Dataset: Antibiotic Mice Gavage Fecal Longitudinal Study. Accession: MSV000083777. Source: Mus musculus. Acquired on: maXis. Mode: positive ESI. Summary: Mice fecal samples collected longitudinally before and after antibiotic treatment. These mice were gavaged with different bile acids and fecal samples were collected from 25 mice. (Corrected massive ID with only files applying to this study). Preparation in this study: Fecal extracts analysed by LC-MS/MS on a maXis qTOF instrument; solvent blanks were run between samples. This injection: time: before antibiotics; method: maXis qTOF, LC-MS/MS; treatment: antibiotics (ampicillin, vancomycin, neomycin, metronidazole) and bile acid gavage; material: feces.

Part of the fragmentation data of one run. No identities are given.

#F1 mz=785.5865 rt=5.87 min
413.2664 (3), 392.2836 (10), 391.2809 (27), 375.2857 (12), 374.2708 (16), 373.2691 (53), 359.2832 (4), 358.2781 (26), 357.2740 (100), 356.2623 (14), 355.2601 (34), 340.2685 (3), 339.2633 (17), 337.2469 (7), 321.2543 (3), 315.2277 (6), 310.2559 (7), 309.2551 (17), 293.2436 (3), 261.1830 (3), 215.1802 (3)

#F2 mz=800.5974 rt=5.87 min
414.2697 (14), 413.2639 (100), 409.3085 (4), 408.3037 (4), 393.2865 (4), 392.2847 (26), 391.2806 (75), 375.2833 (4), 374.2757 (14), 373.2709 (55), 369.2403 (3), 358.2778 (3), 357.2778 (12), 356.2603 (6), 355.2630 (20), 337.2455 (6), 309.2522 (6)

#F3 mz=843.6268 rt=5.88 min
451.2623 (12), 415.3174 (40), 413.3006 (20), 413.2675 (14), 398.3143 (24), 397.3076 (51), 397.2650 (11), 395.2891 (27), 391.2824 (37), 375.2778 (22), 374.2754 (36), 373.2717 (66), 359.2953 (13), 358.2810 (19), 357.2761 (100), 356.2605 (20), 355.2604 (40), 339.2687 (17), 337.2587 (13), 315.2276 (17), 309.2511 (13), 177.1619 (13)

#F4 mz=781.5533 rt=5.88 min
392.2777 (5), 391.2806 (45), 375.2804 (7), 374.2707 (19), 373.2704 (100), 358.2805 (5), 357.2764 (59), 356.2610 (19), 355.2595 (69), 339.2609 (11), 338.2582 (4), 337.2469 (21), 310.2574 (7), 309.2548 (33), 294.2490 (3), 293.2454 (9), 259.1700 (4), 243.2103 (4), 221.1484 (3), 215.1782 (4), 189.1592 (3), 163.1437 (3)

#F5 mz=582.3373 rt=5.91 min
355.2568 (4), 193.0696 (8), 192.0638 (71), 175.0560 (8), 174.0536 (47), 147.0574 (4), 146.0580 (100), 121.1045 (3)

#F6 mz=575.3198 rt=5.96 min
494.3294 (4), 412.2544 (12), 368.2121 (6), 349.2419 (4), 347.1721 (8), 324.2376 (4), 319.1812 (17), 309.1467 (4), 300.1803 (7), 299.1703 (46), 273.1966 (4), 272.1773 (22), 271.1787 (100), 231.1333 (3), 229.1563 (7), 206.0970 (10), 188.1435 (6), 183.1478 (3), 172.1123 (7), 165.0878 (4), 145.0983 (5), 124.1089 (4)

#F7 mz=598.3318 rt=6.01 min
356.2625 (12), 355.2610 (37), 337.2454 (5), 245.1498 (4), 209.0608 (9), 208.0587 (100), 191.0480 (6), 190.0472 (62), 163.0583 (11), 162.0533 (93), 147.1174 (3), 146.0591 (10)

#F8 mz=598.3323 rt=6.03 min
356.2657 (11), 355.2593 (55), 337.2447 (6), 245.1529 (4), 213.1578 (4), 209.1347 (3), 209.0614 (12), 209.0396 (3), 208.0577 (100), 199.1479 (4), 192.0639 (4), 191.0506 (10), 190.0485 (58), 180.0988 (4), 163.0562 (4), 162.0543 (83), 159.1153 (5), 146.0587 (25), 145.1002 (4)

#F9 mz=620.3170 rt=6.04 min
620.3177 (30), 559.0143 (7), 558.0165 (24), 557.9646 (10), 541.0075 (14), 539.9977 (83), 477.9894 (32), 475.9958 (24), 457.9763 (12), 455.9728 (9), 415.9601 (14), 414.2646 (7), 413.9708 (17), 413.2619 (28), 393.9707 (24), 391.9680 (8), 352.9416 (12), 291.9323 (9), 287.9377 (7), 231.0428 (8), 230.0396 (100), 162.0536 (9)

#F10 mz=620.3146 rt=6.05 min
620.3188 (34), 558.9941 (4), 558.0121 (21), 541.0182 (4), 540.0017 (63), 477.9856 (30), 475.9866 (22), 455.9847 (6), 415.9698 (9), 414.2672 (7), 413.9729 (8), 413.2613 (17), 393.9677 (18), 373.9638 (4), 371.9615 (3), 356.2589 (4), 351.9576 (4), 331.9496 (8), 290.9241 (4), 289.9408 (3), 231.0444 (17), 230.0402 (100)

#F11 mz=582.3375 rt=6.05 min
356.2668 (6), 355.2539 (26), 283.2582 (4), 219.0977 (4), 215.1786 (5), 213.1492 (4), 209.0615 (4), 208.0580 (11), 193.0619 (4), 192.0637 (73), 191.0629 (4), 190.0475 (9), 174.0529 (62), 162.0535 (20), 161.1334 (7), 159.1155 (8), 147.0615 (25), 146.0585 (100), 145.1006 (5), 133.1022 (4), 121.1018 (8), 113.0743 (4)

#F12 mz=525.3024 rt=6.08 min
385.3484 (4), 297.1618 (9), 270.1660 (7), 269.1613 (39), 264.2247 (4), 255.2037 (5), 229.1630 (4), 217.1516 (5), 215.1764 (5), 199.1478 (7), 197.1256 (6), 186.0807 (4), 185.0775 (18), 184.0745 (100), 173.1370 (4), 171.1180 (6), 165.0524 (4), 161.1289 (5), 150.0563 (5), 142.0238 (12), 135.1125 (7), 119.0867 (4)

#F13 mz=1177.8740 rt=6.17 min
787.5929 (19), 786.5901 (73), 785.5870 (100), 768.5791 (7), 767.5754 (13), 393.2952 (7), 376.2883 (11), 375.2851 (45), 358.2780 (23), 357.2746 (85)

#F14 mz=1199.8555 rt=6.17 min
809.5722 (13), 808.5681 (45), 807.5649 (85), 433.2867 (10), 417.2834 (4), 416.2799 (26), 415.2764 (100), 410.3221 (4)

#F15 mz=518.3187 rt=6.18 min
518.3130 (5), 391.1129 (4), 367.2757 (4), 335.2520 (4), 185.0806 (3), 184.0714 (100), 177.0890 (3), 127.0407 (6), 124.9964 (10), 104.1056 (24), 86.0936 (5)

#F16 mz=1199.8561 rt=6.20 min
809.5745 (15), 808.5715 (51), 807.5678 (98), 786.5882 (4), 433.2877 (9), 417.2850 (3), 416.2808 (26), 415.2776 (100), 410.3225 (4)

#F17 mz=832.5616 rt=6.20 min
441.2750 (22), 440.2726 (100), 438.3526 (3), 423.2635 (7), 422.2621 (24), 379.2223 (9), 300.2559 (13), 299.2543 (80), 268.2595 (5), 216.0600 (3)

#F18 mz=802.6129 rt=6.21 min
415.2781 (22), 411.3233 (3), 410.3205 (13), 376.2878 (4), 375.2845 (12), 359.2798 (4), 358.2780 (28), 357.2746 (100), 339.2639 (6)

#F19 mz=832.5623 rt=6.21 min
442.2777 (4), 441.2746 (21), 440.2723 (100), 423.2643 (8), 422.2605 (26), 379.2215 (6), 300.2578 (21), 299.2543 (87), 268.2569 (4), 216.0619 (6)

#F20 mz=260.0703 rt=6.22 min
247.0451 (12), 246.0477 (26), 245.0467 (100), 230.0248 (52), 217.0485 (16), 216.0453 (99), 212.0658 (13), 204.0435 (18), 203.0385 (86), 202.0309 (20), 200.0702 (21), 182.0631 (11), 175.0448 (38), 174.0352 (34), 170.0565 (16), 159.0671 (15), 158.0587 (20), 156.0780 (12), 143.0701 (12), 131.0684 (19), 130.0627 (38), 130.0289 (13)

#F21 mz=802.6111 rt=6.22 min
415.2782 (23), 411.3243 (4), 410.3223 (10), 376.2839 (3), 375.2847 (12), 359.2802 (3), 358.2784 (25), 357.2737 (100), 355.2643 (4), 339.2669 (5)

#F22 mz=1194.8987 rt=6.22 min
808.5823 (4), 807.5669 (61), 787.5947 (4), 786.5942 (15), 785.5863 (29), 433.2870 (9), 416.2789 (7), 415.2776 (100), 413.2630 (6), 411.3279 (13), 410.3223 (48), 376.2889 (3), 375.2847 (13), 358.2756 (8), 357.2751 (23)

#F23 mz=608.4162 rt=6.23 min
501.3084 (3), 467.2636 (7), 450.2633 (8), 449.2530 (17), 375.1946 (3), 358.2775 (31), 357.2737 (100), 357.2108 (4), 339.2674 (6), 330.2100 (4), 278.2137 (6), 257.2260 (4), 254.0857 (3), 249.1847 (9), 243.2073 (4), 235.1272 (3), 229.1055 (4), 177.1102 (4), 165.0982 (3), 151.1472 (3), 149.1291 (3), 104.0525 (3)

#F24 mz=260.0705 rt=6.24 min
245.0475 (100), 230.0247 (31), 217.0580 (11), 216.0446 (87), 212.0658 (8), 205.0422 (9), 204.0471 (26), 203.0387 (54), 202.0339 (8), 200.0583 (16), 186.0532 (8), 184.0739 (17), 182.0614 (8), 175.0423 (15), 174.0379 (34), 170.0565 (12), 160.0750 (11), 159.0681 (29), 158.0611 (15), 149.0280 (9), 131.0720 (12), 130.0643 (13)

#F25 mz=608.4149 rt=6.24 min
608.4236 (4), 606.3399 (3), 467.2627 (8), 450.2668 (6), 449.2621 (12), 421.2806 (4), 359.2758 (5), 358.2784 (26), 358.2272 (4), 357.2747 (100), 339.2635 (5), 247.1690 (4), 182.0932 (3)

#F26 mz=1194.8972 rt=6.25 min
808.5658 (7), 807.5682 (58), 807.4822 (4), 805.5616 (4), 787.5901 (6), 786.5905 (20), 785.5842 (33), 433.2891 (9), 416.2783 (7), 415.2781 (100), 414.2643 (6), 413.2613 (21), 411.3240 (13), 410.3217 (44), 408.3065 (7), 376.2922 (4), 375.2835 (16), 357.2735 (21)

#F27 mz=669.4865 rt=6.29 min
669.4884 (100), 622.0206 (3), 604.3505 (3), 415.2829 (3), 392.2450 (3), 391.1795 (3), 347.2279 (2), 329.1842 (2), 320.1547 (3), 305.1841 (3), 283.1548 (3), 280.1595 (3), 245.1855 (3), 233.1651 (3), 230.1927 (3), 216.0328 (3), 211.1500 (3), 193.1000 (3), 165.0765 (4), 161.1342 (3), 143.1194 (3), 107.0461 (3)

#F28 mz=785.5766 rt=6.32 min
471.2635 (6), 415.2708 (7), 394.2577 (18), 393.2603 (100), 391.2509 (8), 375.2908 (8), 371.2548 (6), 358.2812 (24), 357.2773 (44), 355.2590 (15), 351.2376 (7), 339.2593 (14), 302.2338 (8), 293.2038 (8), 291.1249 (6), 283.2347 (9), 230.1637 (7), 215.1396 (7), 193.0717 (7), 192.0628 (6), 181.1255 (7), 130.0289 (7)

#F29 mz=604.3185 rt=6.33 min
604.3190 (37), 601.3743 (4), 527.2219 (4), 414.3304 (4), 414.2715 (8), 413.2566 (33), 383.2683 (5), 358.2635 (4), 283.1570 (4), 255.1114 (3), 235.1341 (3), 231.1012 (4), 216.0449 (4), 215.0497 (10), 214.0449 (100), 211.1534 (4), 192.0553 (4), 165.0908 (8), 151.0703 (4), 146.0555 (4), 145.0982 (4), 105.0741 (4)

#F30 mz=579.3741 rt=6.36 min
543.3512 (3), 355.2614 (35), 337.2507 (4), 319.2379 (3), 259.1598 (4), 245.1500 (3), 227.1435 (3), 206.1078 (3), 205.0983 (6), 199.1440 (5), 194.9981 (3), 192.0637 (70), 188.0703 (18), 185.1265 (4), 174.0528 (47), 173.1315 (4), 159.0917 (6), 146.0596 (100), 145.0985 (4)

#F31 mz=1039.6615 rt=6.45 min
1039.6609 (17), 543.3265 (3), 542.3193 (14), 522.3438 (5), 521.3361 (29), 520.3347 (100), 184.0723 (7), 104.1063 (6)

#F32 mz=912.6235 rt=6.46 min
544.3210 (4), 543.3211 (16), 542.3148 (48), 522.3495 (5), 521.3358 (30), 520.3364 (100), 502.3213 (3), 483.2396 (10), 184.0689 (12), 104.1067 (21)

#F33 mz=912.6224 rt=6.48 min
672.4327 (5), 668.4687 (4), 543.3167 (9), 542.3185 (28), 531.3690 (4), 521.3369 (36), 520.3337 (100), 483.2375 (4), 476.1313 (4), 429.2248 (3), 415.2751 (6), 387.2655 (3), 357.2081 (3), 244.1255 (12), 184.0685 (21), 104.1082 (14), 95.0528 (4)

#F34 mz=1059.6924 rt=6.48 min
1057.6992 (7), 728.1878 (5), 616.1853 (6), 542.3134 (23), 522.3397 (5), 521.3320 (17), 520.3319 (100), 520.2691 (17), 377.1534 (5), 235.1462 (6), 213.1072 (5), 184.0667 (7)

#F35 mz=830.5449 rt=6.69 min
520.3210 (5), 519.3173 (32), 518.3179 (100), 460.2442 (4), 459.2462 (26), 459.1995 (4), 393.2554 (5), 104.1084 (20)

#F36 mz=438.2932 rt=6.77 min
420.2897 (7), 284.2881 (8), 284.2229 (5), 267.2816 (19), 266.2816 (100), 223.1456 (6), 191.1060 (11), 189.1257 (6), 155.0118 (10), 144.1012 (6), 140.0657 (7), 136.0170 (7), 107.0899 (8), 105.0706 (5), 103.0446 (7), 81.0353 (6)

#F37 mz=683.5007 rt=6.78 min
683.5000 (100), 681.4788 (4), 623.0273 (3), 622.0207 (3), 488.3364 (4), 415.1940 (3), 393.2650 (4), 355.2420 (4), 347.3091 (4), 337.2583 (4), 309.0139 (4), 279.2302 (3), 229.0911 (4), 213.0914 (4), 209.0489 (3), 201.1698 (4), 201.0756 (3), 199.0649 (5), 163.0379 (4), 142.9335 (3), 125.1025 (4), 91.0526 (3)

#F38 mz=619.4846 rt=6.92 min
558.0099 (18), 540.0024 (46), 511.3221 (4), 477.9805 (15), 475.9886 (6), 455.9784 (18), 415.9712 (4), 413.9793 (7), 393.9648 (17), 354.9330 (5), 353.9582 (5), 331.9503 (7), 322.2400 (26), 321.2361 (100), 321.1989 (14), 319.2130 (14), 318.2122 (22), 317.2065 (27), 289.9369 (8), 287.9435 (6), 283.2412 (6), 125.9930 (9)

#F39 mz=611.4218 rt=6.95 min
609.3758 (6), 609.0534 (6), 497.1923 (5), 428.1878 (5), 344.2545 (7), 328.1830 (5), 321.2315 (11), 318.2094 (17), 317.2052 (100), 301.1465 (7), 241.1201 (5), 237.0709 (7), 235.1494 (7), 184.0711 (5), 179.1405 (7), 160.1166 (5), 146.9668 (5), 145.1039 (5), 129.0630 (7), 111.1183 (6), 84.0785 (5), 81.0709 (6)

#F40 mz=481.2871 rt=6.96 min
356.1410 (9), 318.2452 (19), 317.2406 (100), 310.1429 (12), 243.1317 (8), 241.1020 (6), 240.0917 (19), 203.1044 (9), 198.8929 (6), 188.0395 (10), 187.0332 (47), 185.1299 (7), 184.0713 (52), 181.0221 (10), 177.0839 (6), 166.0647 (8), 159.1129 (9), 147.0775 (6), 135.1103 (6), 124.9934 (11), 107.0478 (7), 104.1063 (23)

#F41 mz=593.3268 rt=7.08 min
467.2281 (7), 466.2301 (15), 303.1653 (15), 302.1554 (19), 301.1505 (100), 300.1388 (4), 299.1359 (9), 181.1036 (11), 180.0996 (63), 148.0001 (7), 124.0742 (3)

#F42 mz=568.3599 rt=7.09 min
479.3380 (5), 375.3209 (5), 334.2064 (6), 215.1775 (5), 209.1857 (5), 201.1505 (5), 194.0662 (5), 192.0613 (7), 191.1710 (4), 189.1296 (5), 175.1479 (5), 175.0521 (7), 174.0514 (24), 165.0894 (100), 159.1134 (5), 147.0653 (7), 146.0599 (29), 143.1201 (4), 137.0923 (6), 123.0427 (8), 107.0713 (5), 104.1068 (8)

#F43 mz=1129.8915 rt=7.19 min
753.5916 (3), 360.2925 (25), 359.2896 (100), 341.2802 (11), 223.1637 (3)

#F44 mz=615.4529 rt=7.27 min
376.2478 (5), 326.1508 (6), 320.2249 (28), 319.2202 (100), 317.2032 (8), 313.1515 (10), 296.1099 (5), 291.0570 (5), 272.1040 (5), 227.1716 (5), 202.0864 (18), 187.1301 (6), 166.1166 (4), 163.1150 (5), 155.1426 (8), 147.0776 (5), 126.0503 (5), 125.0950 (5), 110.0762 (5), 86.0943 (5)

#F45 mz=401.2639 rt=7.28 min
205.1216 (13), 192.1102 (5), 191.1042 (30), 189.0866 (7), 177.1284 (4), 177.0880 (6), 176.0791 (3), 163.1123 (5), 152.0769 (4), 151.0741 (100), 149.1312 (3), 135.1157 (7), 135.0807 (3), 133.0990 (4), 123.0804 (5), 119.0846 (4), 107.0839 (4), 95.0851 (8)

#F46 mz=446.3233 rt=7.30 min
205.1179 (11), 192.1072 (6), 191.1037 (26), 177.1662 (4), 177.0900 (11), 163.1485 (3), 153.0855 (5), 152.0774 (16), 151.0732 (100), 135.1139 (3), 135.0798 (4), 133.0999 (6), 123.1148 (4)

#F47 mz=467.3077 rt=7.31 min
467.3078 (100), 465.2847 (3), 400.2377 (3), 354.2216 (3), 335.1914 (3), 318.2434 (17), 317.2430 (72), 315.2198 (4), 299.2314 (3), 295.1620 (4), 239.1016 (2), 165.0730 (3), 159.1114 (3), 157.1243 (2), 151.0782 (3), 149.1294 (3), 147.1140 (2), 137.1328 (2), 135.1171 (4), 126.0620 (3), 123.0512 (2), 111.0783 (3)

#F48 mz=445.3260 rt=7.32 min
207.1292 (3), 205.1219 (12), 203.1019 (7), 192.1046 (3), 191.1042 (24), 189.0899 (4), 177.0888 (6), 173.0933 (6), 152.0760 (18), 151.0740 (100), 149.1315 (7), 135.1192 (8), 107.0881 (4), 93.0682 (3), 79.0551 (4)

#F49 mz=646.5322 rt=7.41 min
348.2758 (3), 347.2730 (23), 347.2152 (12), 346.2671 (100), 345.2319 (6)

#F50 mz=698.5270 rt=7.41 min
376.2503 (4), 375.2462 (21), 347.2715 (29), 347.2148 (10), 346.2678 (100)

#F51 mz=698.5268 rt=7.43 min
513.3198 (3), 403.2048 (4), 389.2809 (3), 376.2438 (7), 375.2435 (22), 367.1609 (3), 350.2619 (3), 348.2541 (5), 348.2178 (3), 347.2720 (18), 347.2173 (3), 346.2671 (100), 345.2375 (10), 325.1685 (4), 270.0139 (4), 261.1757 (3), 239.1362 (3), 225.0835 (3), 204.1062 (3), 177.0541 (4)

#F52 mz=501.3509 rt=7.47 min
501.3501 (100), 499.3640 (6), 499.3340 (6), 486.3076 (6), 483.2486 (6), 376.1892 (6), 337.2704 (10), 207.0275 (6), 204.1359 (5), 192.0486 (8), 177.0526 (11), 142.0358 (6), 79.0545 (6)

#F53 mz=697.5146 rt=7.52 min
697.5129 (100), 694.4747 (5), 544.2384 (5), 539.3171 (5), 467.2369 (5), 426.2805 (5), 365.1311 (7), 349.2493 (5), 333.1669 (5), 321.1457 (4), 306.2764 (5), 293.1101 (6), 277.2202 (5), 159.0801 (5), 107.0445 (5)

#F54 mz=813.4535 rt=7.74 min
461.3276 (7), 460.3487 (5), 459.3407 (52), 459.2442 (5), 458.3223 (5), 457.3293 (15), 413.1655 (14), 393.2590 (5), 387.1598 (8), 385.1347 (5), 378.2650 (20), 377.2622 (100), 357.2686 (4), 353.2364 (4), 338.2666 (6), 337.2658 (15), 263.2319 (7), 257.0229 (4), 245.2189 (6), 242.1065 (4), 193.1561 (4), 141.1259 (6)

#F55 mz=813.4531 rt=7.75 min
461.3244 (7), 461.2902 (7), 460.3524 (8), 459.3419 (53), 459.2820 (6), 458.3446 (10), 458.2900 (6), 457.3235 (27), 457.2784 (7), 457.1765 (6), 455.3147 (7), 445.1934 (7), 414.1894 (7), 379.2795 (6), 378.2610 (18), 377.2626 (100), 337.2785 (19), 325.1513 (7), 293.0284 (6), 263.2362 (13), 228.1341 (6), 189.1535 (6)

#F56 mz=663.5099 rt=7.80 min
661.4329 (6), 485.1114 (6), 379.2776 (5), 378.2671 (25), 377.2624 (100), 367.2071 (6), 355.2382 (7), 321.2245 (6), 315.1921 (5), 313.1492 (6), 310.2413 (7), 309.2410 (19), 225.1158 (5), 205.0727 (5), 177.1121 (5), 175.0341 (5), 83.0809 (6)

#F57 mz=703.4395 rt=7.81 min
701.4487 (4), 556.4177 (4), 436.2447 (5), 413.1828 (6), 377.2580 (11), 348.2834 (8), 347.2527 (8), 346.2665 (7), 332.1594 (8), 298.1769 (4), 273.1818 (4), 266.1137 (5), 230.1543 (11), 229.1515 (100), 203.0546 (5), 201.0689 (4), 199.0995 (4), 194.0656 (4), 187.1021 (4), 186.0763 (4), 109.1028 (4), 95.0855 (3)

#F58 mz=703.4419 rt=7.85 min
701.4564 (4), 556.4504 (4), 379.2614 (5), 378.2629 (8), 377.2599 (68), 373.2787 (4), 349.2845 (21), 349.2362 (6), 348.2821 (100), 347.2698 (6), 347.2453 (5), 347.1947 (10), 346.2744 (6), 285.0179 (4), 279.2267 (6), 229.1499 (30), 201.0779 (4), 184.0702 (9), 173.0810 (5), 163.1468 (5), 153.1255 (5), 149.1303 (8)

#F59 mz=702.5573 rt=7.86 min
378.2668 (9), 377.2620 (41), 349.2882 (20), 348.2834 (100)

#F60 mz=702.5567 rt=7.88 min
378.2675 (8), 377.2615 (42), 349.2840 (19), 348.2829 (100)

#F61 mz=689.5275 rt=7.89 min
378.2676 (22), 377.2622 (100), 377.1909 (4), 336.2611 (4), 335.2505 (17), 332.2229 (7), 331.2202 (3)

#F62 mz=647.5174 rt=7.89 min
471.3800 (10), 336.2585 (18), 335.2525 (100), 333.2314 (4), 332.2246 (11), 331.2236 (5)

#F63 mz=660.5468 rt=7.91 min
459.3408 (4), 431.2804 (3), 378.1277 (3), 351.2518 (4), 350.2885 (5), 349.2886 (33), 348.2827 (100), 347.2684 (5), 336.2609 (6), 335.2495 (18), 332.1899 (3), 331.2176 (16), 327.2451 (7), 324.1870 (4), 299.0944 (3), 295.2099 (4), 293.2143 (3), 277.2154 (4), 259.2097 (3), 199.0299 (3), 112.1133 (5), 112.0812 (4)
